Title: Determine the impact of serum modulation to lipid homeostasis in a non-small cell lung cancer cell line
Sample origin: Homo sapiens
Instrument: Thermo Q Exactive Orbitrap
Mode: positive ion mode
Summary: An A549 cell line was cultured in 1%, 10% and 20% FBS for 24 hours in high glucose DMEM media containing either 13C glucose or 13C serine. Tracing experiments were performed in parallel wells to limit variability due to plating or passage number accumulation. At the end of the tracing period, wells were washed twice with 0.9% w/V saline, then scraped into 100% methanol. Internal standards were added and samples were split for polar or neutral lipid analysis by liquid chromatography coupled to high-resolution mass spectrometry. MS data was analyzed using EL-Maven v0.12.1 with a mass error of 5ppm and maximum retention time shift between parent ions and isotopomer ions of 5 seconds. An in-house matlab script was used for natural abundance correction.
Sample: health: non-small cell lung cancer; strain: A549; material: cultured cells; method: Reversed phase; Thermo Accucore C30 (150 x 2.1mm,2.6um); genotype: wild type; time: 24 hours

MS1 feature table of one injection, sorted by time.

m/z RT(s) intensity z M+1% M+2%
693.565 959 4.7e5 - - -
694.569 959 4.5e5 - - -
695.572 959 4.2e5 1 52 61
688.548 959 3.4e5 - - -
774.281 959 3.2e5 1 33 -
702.504 959 2.8e5 1 38 16
717.554 959 2.2e5 1 48 -
686.542 959 1.9e5 - - -
687.544 959 1.9e5 - - -
750.564 959 1.7e5 1 49 -
692.562 959 6.1e5 - - -
690.555 959 5.0e5 1 70 -
689.552 959 2.6e5 - - -
636.496 959 1.3e5 1 44 -
647.422 961 5.2e5 1 40 10
612.556 961 1.4e5 1 47 -
758.285 962 1.3e5 - - -
447.346 962 2.0e5 1 24 -
793.322 962 1.3e5 1 32 -
566.456 963 1.3e5 - - -
566.552 964 2.1e5 1 35 -
549.524 964 1.5e5 1 31 -
526.519 965 3.1e5 1 33 -
531.474 965 2.1e5 1 38 -
662.511 965 1.8e5 1 42 -
509.492 966 1.4e5 1 29 -
718.578 967 1.7e5 - - -
720.584 967 1.6e5 - - -
780.538 968 1.6e5 - - -
716.571 968 1.4e5 1 50 -
728.521 968 2.9e5 1 41 -
712.526 970 1.5e5 - - -
469.365 971 1.1e6 1 28 -
340.357 974 3.0e5 1 24 -
787.568 974 1.1e5 - - -
781.547 975 2.9e5 1 40 -
849.534 975 1.3e5 1 43 -
838.559 975 9.4e5 1 55 22
685.576 975 7.0e5 1 37 93
697.525 975 5.1e5 1 42 -
681.563 975 3.2e5 1 49 -
843.514 975 2.0e5 1 63 24
791.579 975 1.7e5 1 53 99
819.338 975 1.3e5 - - -
774.280 976 8.1e5 1 29 -
776.296 976 5.6e5 1 30 -
683.570 976 5.6e5 - - -
844.579 976 5.3e5 1 39 24
796.262 976 3.7e5 1 31 -
679.556 976 1.9e5 1 46 -
789.574 976 1.7e5 - - -
385.273 976 1.4e5 - - -
689.589 976 4.0e5 1 38 41
758.285 976 2.9e5 1 32 -
798.278 976 2.1e5 1 31 -
731.531 978 2.8e5 - - -
684.573 978 2.2e5 - - -
778.537 979 1.9e5 1 45 -
788.571 979 1.2e5 - - -
700.488 979 1.5e5 - - -
1373.825 980 4.9e5 1 71 33
1356.798 980 1.2e5 1 63 -
684.526 981 8.3e5 - - -
685.530 981 8.0e5 - - -
516.425 981 5.4e5 1 29 -
521.381 981 2.2e5 1 35 -
1378.779 981 1.8e5 1 79 32
713.531 981 1.3e5 1 60 94
707.603 982 3.4e5 - - -
738.484 983 1.2e5 1 47 -
822.613 985 1.2e5 - - -
744.259 986 2.2e5 1 54 45
819.603 986 3.5e5 1 51 77
817.596 986 3.1e5 1 64 -
815.589 986 2.1e5 1 75 -
813.583 986 1.4e5 1 72 -
807.563 987 9.5e5 - - -
707.578 987 5.1e5 - - -
711.593 988 1.1e6 1 46 -
723.540 988 9.4e5 1 40 13
709.585 988 8.6e5 1 48 -
804.552 988 5.1e5 1 41 -
717.610 988 3.8e5 1 24 -
854.568 988 1.7e5 1 54 -
732.596 988 8.3e5 1 36 -
735.580 988 1.5e5 1 45 61
857.578 989 2.4e5 1 44 -
709.609 989 1.9e5 - - -
738.543 989 1.8e5 - - -
747.574 989 1.4e5 1 54 93
731.568 989 1.1e5 - - -
705.572 989 2.8e5 1 57 -
708.581 989 2.4e5 - - -
736.536 989 1.5e5 - - -
806.555 989 1.5e5 - - -
735.533 989 1.4e5 - - -
753.593 989 1.1e5 - - -
704.568 990 2.3e5 - - -
743.559 990 1.5e5 1 70 90
429.088 990 1.5e5 - - -
739.547 990 2.6e5 1 66 85
737.540 990 2.3e5 - - -
929.265 990 1.6e5 1 47 -
751.587 991 1.3e5 - - -
891.300 991 1.1e5 - - -
553.389 993 5.9e5 1 37 -
650.511 994 1.9e5 1 48 -
540.503 994 3.4e5 1 37 -
694.538 995 7.6e5 1 36 13
729.543 995 5.3e5 - - -
769.588 995 2.4e5 1 36 58
765.575 995 2.3e5 1 60 99
634.479 995 1.9e5 1 45 -
764.572 995 1.4e5 - - -
642.628 995 1.1e5 1 53 -
757.547 996 5.2e5 1 43 29
734.498 996 1.5e5 - - -
762.564 996 1.3e5 - - -
325.125 997 9.1e5 - - -
366.372 997 6.8e5 1 29 -
754.537 997 5.2e5 1 26 15
763.568 997 1.8e5 - - -
388.354 997 1.2e5 - - -
532.410 997 4.7e5 - - -
624.591 997 1.6e5 - - -
763.274 997 1.4e5 - - -
777.602 997 1.2e5 - - -
760.199 998 6.1e5 1 66 52
708.552 998 2.0e5 - - -
756.624 999 9.2e5 - - -
728.602 999 1.1e6 - - -
340.356 999 7.4e5 1 22 -
726.503 999 2.8e5 - - -
569.382 999 1.3e5 1 40 -
732.615 1000 5.7e5 - - -
494.565 1000 1.2e5 - - -
676.526 1000 2.5e5 1 43 -
721.556 1000 1.3e5 - - -
564.429 1001 2.2e5 - - -
773.315 1001 1.4e5 - - -
833.578 1001 1.9e5 - - -
727.507 1001 1.3e5 - - -
720.553 1002 3.9e5 - - -
1375.840 1003 1.4e5 1 78 53
700.233 1003 2.0e5 1 60 37
782.559 1004 2.1e5 - - -
830.568 1004 1.9e5 1 59 -
677.558 1004 1.1e6 1 41 -
776.295 1004 6.2e5 1 29 -
758.284 1004 2.2e5 - - -
793.322 1004 1.8e5 - - -
756.531 1004 1.2e5 - - -
798.277 1005 3.4e5 1 37 -
608.464 1005 1.4e5 1 36 -
687.592 1005 1.2e5 - - -
765.561 1005 2.1e5 - - -
837.640 1005 1.6e5 1 53 -
326.128 1005 1.3e5 - - -
513.536 1005 1.2e5 - - -
774.279 1006 8.2e5 1 30 -
877.633 1006 6.6e5 1 55 15
791.306 1006 6.1e5 1 30 -
796.261 1006 3.8e5 1 34 -
767.568 1006 2.1e5 1 46 69
891.300 1006 1.7e5 - - -
854.646 1006 1.3e5 - - -
738.564 1007 1.1e6 - - -
737.560 1007 9.7e5 - - -
752.519 1007 3.1e5 1 45 -
755.527 1007 3.0e5 - - -
763.554 1007 1.4e5 - - -
923.289 1007 1.3e5 - - -
763.647 1008 3.3e5 - - -
762.644 1008 2.0e5 - - -
766.565 1008 1.2e5 - - -
688.490 1008 1.6e5 1 51 -
663.417 1011 4.1e5 1 45 -
699.592 1012 5.9e5 1 35 94
703.605 1012 4.0e5 1 32 -
856.585 1012 1.6e5 1 51 -
232.075 1012 1.4e5 - - -
697.585 1012 4.3e5 1 42 -
695.579 1012 2.2e5 1 57 -
693.572 1013 1.3e5 1 47 -
738.506 1014 4.6e5 1 47 -
705.612 1014 1.4e5 - - -
750.546 1014 1.3e5 1 75 71
781.637 1015 1.8e5 1 55 108
792.553 1015 1.2e5 - - -
628.528 1015 1.1e5 - - -
704.562 1016 4.6e5 - - -
905.585 1016 3.9e5 1 50 29
910.540 1016 1.2e5 - - -
703.559 1017 5.0e5 - - -
702.556 1017 4.7e5 - - -
779.630 1017 1.4e5 1 70 -
447.346 1017 1.3e5 - - -
695.532 1017 6.7e5 1 53 31
705.565 1017 6.0e5 1 51 71
700.549 1017 4.2e5 - - -
698.542 1017 2.8e5 - - -
699.545 1017 2.5e5 - - -
709.578 1017 2.0e5 1 37 -
632.276 1017 1.5e5 - - -
649.303 1017 1.4e5 - - -
250.086 1017 1.3e5 - - -
662.511 1017 1.1e5 - - -
297.082 1018 3.3e5 - - -
821.580 1018 1.7e5 - - -
586.438 1018 4.8e5 1 38 -
874.273 1019 1.1e5 - - -
519.138 1020 1.8e5 1 41 -
610.576 1020 1.2e5 1 48 -
891.300 1021 2.6e5 1 33 -
790.587 1022 8.7e5 - - -
788.580 1022 4.1e5 - - -
640.587 1022 8.2e5 1 42 9
799.616 1022 5.3e5 1 28 -
805.544 1022 1.5e5 - - -
802.534 1022 1.4e5 1 59 -
729.574 1023 7.5e5 - - -
789.583 1023 5.8e5 - - -
723.554 1023 3.5e5 1 73 -
503.107 1023 2.3e5 1 42 34
730.576 1024 5.7e5 - - -
397.146 1024 3.1e5 - - -
341.100 1024 1.6e5 - - -
675.589 1025 3.8e5 1 41 -
692.594 1025 1.3e5 - - -
715.581 1025 1.0e6 1 40 9
573.251 1025 1.0e6 - - -
722.551 1025 8.0e5 - - -
389.111 1026 2.1e5 - - -
513.536 1026 1.6e5 1 41 -
285.184 1026 1.1e5 - - -
807.572 1026 9.1e5 - - -
709.557 1026 1.1e5 - - -
798.277 1027 2.2e5 - - -
776.296 1027 2.0e5 - - -
519.513 1028 1.4e5 - - -
236.113 1028 3.7e5 - - -
281.051 1028 1.2e5 - - -
708.553 1029 2.7e5 - - -
676.567 1029 1.5e5 - - -
887.617 1029 1.3e5 - - -
667.537 1029 3.1e5 1 46 -
768.554 1029 2.4e5 1 34 -
818.278 1029 1.6e5 1 74 56
771.564 1030 1.9e5 1 44 -
674.560 1030 1.7e5 - - -
677.571 1030 1.5e5 - - -
675.564 1030 1.5e5 - - -
679.577 1030 1.2e5 1 62 57
521.529 1031 3.1e5 - - -
722.568 1031 2.5e5 - - -
607.391 1031 3.9e5 1 37 -
1194.816 1032 6.0e5 1 90 38
738.506 1032 6.0e5 1 40 -
538.555 1032 4.3e5 1 39 -
624.417 1032 2.7e5 1 41 -
741.517 1032 2.2e5 1 45 -
753.558 1032 1.3e5 1 63 90
522.532 1032 1.2e5 - - -
574.253 1033 2.5e5 - - -
266.159 1033 1.9e5 - - -
608.597 1033 2.1e5 1 44 -
751.551 1033 1.5e5 - - -
795.573 1033 1.5e5 1 42 -
734.569 1034 5.4e5 1 36 24
573.521 1035 1.7e5 1 36 -
466.534 1035 6.2e5 1 33 -
261.087 1035 2.7e5 - - -
797.579 1036 4.8e5 - - -
720.544 1036 4.0e5 - - -
568.565 1036 3.1e5 1 37 -
786.503 1036 2.6e5 - - -
551.539 1036 1.1e5 - - -
767.532 1036 6.1e5 1 46 -
638.607 1037 1.3e5 - - -
223.063 1038 4.5e5 - - -
696.496 1039 3.4e5 1 47 -
691.573 1039 3.1e5 - - -
769.541 1039 1.8e5 - - -
750.573 1039 2.5e5 - - -
754.586 1040 3.3e5 - - -
714.542 1040 2.4e5 - - -
540.503 1040 1.5e5 - - -
761.609 1041 5.8e5 - - -
778.534 1041 2.3e5 1 51 -
751.576 1041 2.1e5 - - -
372.100 1041 1.5e5 - - -
692.577 1041 1.4e5 - - -
759.602 1042 8.2e5 - - -
757.596 1042 6.8e5 1 74 -
834.217 1042 5.3e5 1 72 53
755.589 1042 4.9e5 - - -
764.579 1042 4.3e5 - - -
753.583 1042 3.0e5 - - -
693.552 1042 2.5e5 - - -
752.579 1042 2.4e5 - - -
863.615 1042 1.5e5 - - -
481.443 1042 1.3e5 - - -
594.160 1042 1.2e5 - - -
770.599 1042 1.1e6 - - -
768.592 1042 8.2e5 - - -
765.582 1042 5.4e5 - - -
766.586 1042 4.9e5 - - -
752.518 1042 4.4e5 1 65 -
783.513 1042 2.7e5 - - -
763.616 1042 2.3e5 - - -
827.636 1042 2.0e5 - - -
839.584 1042 1.7e5 - - -
338.144 1042 1.3e5 - - -
799.584 1042 1.3e5 - - -
343.295 1042 1.3e5 - - -
831.559 1043 3.7e5 1 37 -
794.568 1043 3.4e5 - - -
762.612 1043 2.1e5 - - -
753.648 1043 1.7e5 - - -
804.549 1043 1.6e5 - - -
784.645 1043 1.4e5 - - -
509.475 1043 1.3e5 - - -
741.528 1043 1.1e6 1 42 -
813.590 1043 1.1e6 - - -
767.589 1043 8.5e5 - - -
770.567 1043 7.7e5 1 47 28
732.583 1043 7.4e5 - - -
776.577 1043 5.1e5 1 51 -
762.572 1043 4.5e5 - - -
760.605 1043 4.2e5 - - -
843.599 1043 3.7e5 1 38 71
763.575 1043 3.7e5 - - -
749.635 1043 3.3e5 1 35 73
726.055 1043 3.3e5 - - -
747.627 1043 2.9e5 1 60 -
743.615 1043 2.4e5 1 60 97
685.563 1043 2.3e5 - - -
463.130 1043 2.1e5 - - -
842.595 1043 1.8e5 - - -
810.532 1043 1.7e5 - - -
698.358 1043 1.4e5 - - -
782.638 1043 1.4e5 - - -
666.482 1043 1.4e5 - - -
700.576 1043 1.3e5 - - -
888.442 1043 1.1e5 - - -
733.671 1044 1.1e6 1 20 23
731.579 1044 9.1e5 - - -
828.549 1044 5.7e5 1 52 -
741.607 1044 5.6e5 1 35 -
793.542 1044 4.3e5 1 49 -
715.066 1044 2.4e5 - - -
798.581 1044 2.3e5 - - -
785.647 1044 2.1e5 - - -
695.628 1044 2.1e5 - - -
941.671 1044 2.0e5 - - -
1009.826 1044 1.9e5 1 73 -
730.069 1044 1.7e5 - - -
783.611 1044 1.5e5 1 77 -
784.516 1044 1.3e5 - - -
786.620 1044 1.3e5 - - -
751.560 1044 1.2e5 - - -
1066.346 1044 1.7e5 - - -
1076.836 1044 1.4e5 2 100 -
841.592 1045 2.6e5 - - -
776.619 1045 2.3e5 - - -
803.638 1045 2.0e5 - - -
702.584 1045 1.6e5 - - -
572.326 1045 1.6e5 - - -
732.668 1046 6.3e5 - - -
338.216 1046 2.0e5 - - -
752.556 1046 2.0e5 - - -
525.273 1046 1.6e5 - - -
787.525 1046 1.2e5 - - -
544.455 1046 3.4e5 - - -
842.616 1046 2.9e5 - - -
802.635 1046 2.0e5 - - -
729.066 1046 1.5e5 - - -
753.541 1046 1.3e5 - - -
678.541 1046 1.1e5 - - -
753.601 1047 1.0e6 1 43 -
738.551 1047 7.3e5 - - -
744.492 1047 2.8e5 - - -
756.611 1047 2.6e5 - - -
774.250 1047 2.0e5 - - -
556.172 1047 1.6e5 - - -
338.181 1047 1.5e5 - - -
739.554 1047 8.7e5 - - -
747.582 1047 8.2e5 1 68 98
757.615 1047 5.3e5 1 28 -
857.574 1047 4.4e5 - - -
501.382 1047 1.4e5 - - -
845.626 1048 9.0e5 1 82 -
844.623 1048 5.2e5 - - -
767.571 1048 4.0e5 - - -
853.652 1048 3.7e5 - - -
854.564 1048 2.5e5 - - -
861.608 1048 2.4e5 1 46 -
588.351 1048 1.3e5 - - -
751.595 1048 1.1e6 1 55 -
740.557 1048 9.7e5 - - -
